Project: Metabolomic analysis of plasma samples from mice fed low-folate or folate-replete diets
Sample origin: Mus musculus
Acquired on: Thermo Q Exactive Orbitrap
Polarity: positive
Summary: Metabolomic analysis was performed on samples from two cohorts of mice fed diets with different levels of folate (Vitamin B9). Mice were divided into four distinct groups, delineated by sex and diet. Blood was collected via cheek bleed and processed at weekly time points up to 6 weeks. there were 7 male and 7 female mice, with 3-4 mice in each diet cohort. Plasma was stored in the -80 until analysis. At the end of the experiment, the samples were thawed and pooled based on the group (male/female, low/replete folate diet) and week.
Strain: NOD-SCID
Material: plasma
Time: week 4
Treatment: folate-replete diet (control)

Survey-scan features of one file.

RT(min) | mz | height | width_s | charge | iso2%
7.47 | 219.019 | 8.6e5 | 13 | - | -
7.47 | 910.682 | 4.9e5 | 17 | - | -
7.47 | 763.867 | 4.4e5 | 14 | 2 | -
7.47 | 121.087 | 4.3e5 | 13 | - | -
7.47 | 116.063 | 4.0e5 | 8 | - | -
7.47 | 122.089 | 3.8e5 | 8 | - | -
7.47 | 498.281 | 3.5e5 | 11 | - | -
7.47 | 147.984 | 2.0e5 | 74 | - | -
7.49 | 225.033 | 2.2e5 | 11 | - | -
7.49 | 107.594 | 1.1e5 | 8 | - | -
7.51 | 160.035 | 5.9e5 | 11 | - | -
7.51 | 221.017 | 3.9e5 | 13 | - | -
7.51 | 138.053 | 2.9e5 | 12 | - | -
7.51 | 333.172 | 2.3e5 | 13 | - | -
7.51 | 194.048 | 2.3e5 | 12 | - | -
7.51 | 177.087 | 2.1e5 | 12 | - | -
7.51 | 142.086 | 1.9e5 | 25 | - | -
7.51 | 328.162 | 1.8e5 | 9 | - | -
7.53 | 117.068 | 1.0e6 | 11 | - | -
7.53 | 74.072 | 2.1e5 | 9 | - | -
7.53 | 74.060 | 1.2e5 | 22 | - | -
7.53 | 172.153 | 1.1e5 | 9 | - | -
7.53 | 434.334 | 8.6e4 | 9 | - | -
7.55 | 871.726 | 7.1e5 | 22 | - | -
7.55 | 217.155 | 6.5e5 | 13 | - | -
7.55 | 241.155 | 5.7e5 | 15 | - | -
7.55 | 157.097 | 5.7e5 | 13 | - | -
7.55 | 122.089 | 3.6e5 | 8 | - | -
7.55 | 871.526 | 3.3e5 | 7 | - | -
7.55 | 963.470 | 3.3e5 | 18 | - | -
7.55 | 986.369 | 2.6e5 | 13 | - | -
7.55 | 122.120 | 2.4e5 | 14 | - | -
7.55 | 84.508 | 2.4e5 | 11 | - | -
7.55 | 107.632 | 1.7e5 | 13 | - | -
7.55 | 171.138 | 1.6e5 | 9 | - | -
7.55 | 874.135 | 1.6e5 | 11 | - | -
7.55 | 107.606 | 1.1e5 | 11 | - | -
7.55 | 156.138 | 1.0e5 | 8 | - | -
7.57 | 963.579 | 2.5e5 | 28 | - | -
7.57 | 963.802 | 2.3e5 | 15 | - | -
7.57 | 143.082 | 1.7e5 | 13 | - | -
7.59 | 126.091 | 2.1e5 | 19 | - | -
7.59 | 128.071 | 1.9e5 | 21 | - | -
7.59 | 956.358 | 1.8e5 | 11 | - | -
7.59 | 144.102 | 1.3e5 | 9 | - | -
7.61 | 969.362 | 5.7e5 | 9 | - | -
7.61 | 893.146 | 5.2e5 | 33 | - | -
7.61 | 211.105 | 3.7e5 | 12 | - | -
7.61 | 107.607 | 1.7e5 | 13 | - | -
7.63 | 971.031 | 9.4e5 | 30 | - | -
7.63 | 217.118 | 2.6e5 | 22 | - | -
7.63 | 962.133 | 2.5e5 | 9 | - | -
7.63 | 107.644 | 1.6e5 | 13 | - | -
7.63 | 800.614 | 1.5e5 | 8 | - | -
7.63 | 107.595 | 1.4e5 | 12 | - | -
7.63 | 84.081 | 1.3e5 | 17 | - | -
7.63 | 107.842 | 9.8e4 | 7 | - | -
7.63 | 107.583 | 9.1e4 | 6 | - | -
7.65 | 871.826 | 8.5e5 | 6 | - | -
7.65 | 877.105 | 2.7e5 | 7 | - | -
7.65 | 453.234 | 2.2e5 | 13 | - | -
7.65 | 893.575 | 2.2e5 | 9 | - | -
7.65 | 960.915 | 2.1e5 | 7 | - | -
7.65 | 960.466 | 2.1e5 | 15 | - | -
7.67 | 871.925 | 5.2e5 | 13 | - | -
7.67 | 963.692 | 2.9e5 | 18 | - | -
7.67 | 960.694 | 2.1e5 | 7 | - | -
7.67 | 107.632 | 1.9e5 | 14 | - | -
7.69 | 968.139 | 1.0e6 | 20 | - | -
7.69 | 226.045 | 6.4e5 | 19 | - | -
7.69 | 797.249 | 5.4e5 | 15 | - | -
7.69 | 204.063 | 4.6e5 | 12 | - | -
7.69 | 289.139 | 2.7e5 | 18 | - | -
7.69 | 223.108 | 2.1e5 | 12 | - | -
7.69 | 107.620 | 1.9e5 | 24 | - | -
7.69 | 87.511 | 1.7e5 | 18 | - | -
7.71 | 118.065 | 1.0e6 | 15 | - | -
7.71 | 91.054 | 5.2e5 | 13 | - | -
7.71 | 144.096 | 4.6e5 | 13 | - | -
7.71 | 236.073 | 4.2e5 | 58 | - | -
7.71 | 87.399 | 3.6e5 | 17 | - | -
7.71 | 966.691 | 3.5e5 | 9 | - | -
7.71 | 876.552 | 2.6e5 | 17 | - | -
7.71 | 183.078 | 2.5e5 | 14 | - | -
7.71 | 107.818 | 1.3e5 | 11 | - | -
7.71 | 155.071 | 1.3e5 | 7 | - | -
7.71 | 164.071 | 1.1e5 | 9 | - | -
7.73 | 743.591 | 5.2e5 | 8 | - | -
7.73 | 137.060 | 3.6e5 | 14 | - | -
7.73 | 129.092 | 2.3e5 | 13 | - | -
7.73 | 807.276 | 1.8e5 | 6 | - | -
7.73 | 988.484 | 1.8e5 | 5 | - | -
7.73 | 107.645 | 1.5e5 | 8 | - | -
7.73 | 84.620 | 1.5e5 | 28 | - | -
7.73 | 129.064 | 1.4e5 | 6 | - | -
7.75 | 173.082 | 5.0e5 | 13 | - | -
7.75 | 182.073 | 3.8e5 | 12 | - | -
7.75 | 95.049 | 3.4e5 | 12 | - | -
7.75 | 875.830 | 2.7e5 | 9 | - | -
7.75 | 84.396 | 2.2e5 | 12 | - | -
7.75 | 141.066 | 1.8e5 | 24 | - | -
7.75 | 107.049 | 1.6e5 | 7 | - | -
7.75 | 497.343 | 1.6e5 | 9 | - | -
7.75 | 194.113 | 1.4e5 | 8 | - | -
7.75 | 147.984 | 1.3e5 | 11 | - | -
7.77 | 182.077 | 8.2e5 | 7 | - | -
7.77 | 219.134 | 6.1e5 | 12 | - | -
7.77 | 873.928 | 6.1e5 | 8 | - | -
7.77 | 121.065 | 5.4e5 | 14 | - | -
7.77 | 871.523 | 4.1e5 | 27 | 2 | -
7.77 | 860.618 | 3.4e5 | 6 | - | -
7.77 | 874.126 | 3.1e5 | 6 | - | -
7.77 | 798.252 | 2.9e5 | 11 | - | -
7.77 | 184.088 | 2.1e5 | 9 | - | -
7.77 | 904.589 | 1.8e5 | 22 | - | -
7.77 | 190.144 | 1.7e5 | 6 | - | -
7.77 | 165.048 | 1.6e5 | 8 | - | -
7.77 | 735.571 | 1.6e5 | 17 | - | -
7.79 | 871.625 | 5.1e5 | 18 | 2 | -
7.79 | 782.779 | 3.1e5 | 15 | - | -
7.79 | 825.991 | 2.0e5 | 8 | - | -
7.81 | 972.366 | 3.8e5 | 27 | - | -
7.83 | 874.636 | 9.4e5 | 7 | 2 | -
7.83 | 873.826 | 7.5e5 | 32 | - | -
7.83 | 826.044 | 3.9e5 | 7 | - | -
7.83 | 212.109 | 2.2e5 | 17 | - | -
7.85 | 115.050 | 2.0e5 | 7 | - | -
7.87 | 161.092 | 4.4e5 | 14 | - | -
7.87 | 991.120 | 3.1e5 | 12 | - | -
7.87 | 972.478 | 2.9e5 | 36 | - | -
7.87 | 212.177 | 2.0e5 | 66 | - | -
7.87 | 257.150 | 1.6e5 | 7 | - | -
7.89 | 874.753 | 4.4e5 | 7 | - | -
7.89 | 794.208 | 3.8e5 | 6 | - | -
7.89 | 875.930 | 3.7e5 | 18 | - | -
7.89 | 291.118 | 2.3e5 | 19 | - | -
7.89 | 826.378 | 2.2e5 | 6 | - | -
7.91 | 676.264 | 7.0e5 | 15 | - | -
7.91 | 676.310 | 6.5e5 | 31 | - | -
7.91 | 675.992 | 5.8e5 | 18 | - | -
7.91 | 875.031 | 5.8e5 | 21 | 2 | -
7.91 | 967.137 | 4.8e5 | 19 | - | -
7.93 | 873.228 | 9.3e5 | 23 | 2 | -
7.93 | 162.103 | 8.6e5 | 13 | - | -
7.93 | 874.029 | 6.2e5 | 23 | - | -
7.93 | 144.066 | 4.6e5 | 18 | - | -
7.93 | 707.461 | 4.4e5 | 9 | - | -
7.93 | 929.300 | 4.1e5 | 7 | - | -
7.93 | 773.138 | 3.6e5 | 8 | - | -
7.93 | 966.913 | 3.1e5 | 11 | - | -
7.93 | 102.091 | 3.0e5 | 12 | - | -
7.93 | 103.039 | 3.0e5 | 7 | - | -
7.95 | 675.900 | 7.1e5 | 7 | - | -
7.95 | 874.131 | 6.1e5 | 7 | - | -
7.95 | 826.267 | 5.5e5 | 30 | - | -
7.95 | 675.581 | 3.5e5 | 11 | - | -
7.95 | 929.551 | 2.7e5 | 19 | - | -
7.95 | 212.014 | 2.1e5 | 24 | - | -
7.97 | 969.252 | 1.0e6 | 17 | - | -
7.97 | 970.030 | 9.8e5 | 9 | - | -
7.97 | 794.118 | 7.1e5 | 9 | - | -
7.97 | 743.441 | 6.6e5 | 8 | - | -
7.97 | 929.363 | 5.6e5 | 17 | - | -
7.97 | 874.813 | 5.2e5 | 19 | - | -
7.97 | 85.028 | 2.4e5 | 8 | - | -
7.99 | 825.988 | 6.8e5 | 6 | - | -
7.99 | 708.087 | 5.0e5 | 19 | 3 | -
8.01 | 743.792 | 8.6e5 | 31 | - | -
8.01 | 875.230 | 8.3e5 | 27 | - | -
8.01 | 874.930 | 8.2e5 | 15 | 2 | -
8.01 | 743.590 | 8.2e5 | 12 | - | -
8.01 | 872.225 | 4.2e5 | 18 | - | -
8.01 | 194.118 | 3.9e5 | 33 | - | -
8.01 | 860.623 | 3.7e5 | 15 | - | -
8.01 | 646.688 | 3.2e5 | 21 | - | -
8.01 | 794.027 | 3.2e5 | 13 | - | -
8.01 | 735.729 | 2.7e5 | 45 | - | -
8.03 | 782.778 | 8.5e5 | 6 | - | -
8.03 | 875.629 | 6.4e5 | 13 | - | -
8.03 | 218.114 | 4.9e5 | 14 | - | -
8.03 | 445.164 | 4.0e5 | 39 | - | -
8.03 | 972.700 | 4.0e5 | 23 | - | -
8.03 | 781.092 | 2.7e5 | 25 | - | -
8.03 | 215.139 | 2.7e5 | 42 | - | -
8.03 | 743.391 | 2.5e5 | 11 | - | -
8.05 | 874.871 | 5.5e5 | 13 | - | -
8.05 | 674.715 | 4.7e5 | 12 | - | -
8.05 | 707.136 | 4.1e5 | 7 | 3 | -
8.05 | 971.362 | 4.1e5 | 8 | - | -
8.05 | 929.427 | 3.4e5 | 14 | - | -
8.05 | 971.251 | 3.3e5 | 11 | - | -
8.05 | 190.119 | 3.0e5 | 7 | - | -
8.05 | 870.560 | 2.6e5 | 10 | - | -
8.05 | 967.025 | 2.4e5 | 8 | - | -
8.05 | 290.160 | 2.1e5 | 6 | - | -
8.05 | 202.180 | 1.8e5 | 46 | - | -
8.05 | 764.242 | 1.8e5 | 11 | - | -
8.06 | 743.741 | 9.3e5 | 8 | - | -
8.06 | 826.380 | 5.6e5 | 11 | - | -
8.06 | 764.118 | 3.9e5 | 10 | - | -
